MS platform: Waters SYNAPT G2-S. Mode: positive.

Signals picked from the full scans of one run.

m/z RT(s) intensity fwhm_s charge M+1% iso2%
198.918 66 2.2e2 40 - - -
296.843 67 2.6e2 68 - - -
158.975 67 2.3e2 16 - - -
188.974 67 2.1e2 18 - - -
223.905 68 2.0e2 32 - - -
318.051 69 2.4e2 16 - - -
182.978 69 1.8e2 23 - - -
188.923 70 2.1e2 19 - - -
190.872 70 1.8e2 140 - - -
154.981 71 2.4e2 47 - - -
194.940 71 2.3e2 62 - - -
247.870 71 2.1e2 10 - - -
248.879 71 1.8e2 38 - - -
170.913 73 3.6e2 99 - - -
172.991 73 2.9e2 59 - - -
172.985 75 3.4e2 39 - - -
174.986 75 2.9e2 18 - - -
174.951 75 2.2e2 18 - - -
190.962 75 1.8e2 13 - - -
213.886 76 1.8e2 45 - - -
154.939 77 2.0e2 13 - - -
192.924 77 1.8e2 14 - - -
194.924 78 2.4e2 62 - - -
176.913 78 2.0e2 22 - - -
174.971 79 5.1e2 116 - - -
230.866 79 2.2e2 31 - - -
244.933 79 2.1e2 19 - - -
232.957 79 2.1e2 19 - - -
235.868 79 1.9e2 69 - - -
184.939 79 1.8e2 18 - - -
172.986 80 2.9e2 36 - - -
188.987 82 8.5e2 183 - - -
166.958 82 3.5e2 46 - - -
160.916 83 2.2e2 50 - - -
226.892 83 1.9e2 8 - - -
230.869 83 1.8e2 10 - - -
135.942 84 2.1e2 26 - - -
185.911 85 2.0e2 36 - - -
174.990 87 2.4e2 9 - - -
296.838 87 1.9e2 7 - - -
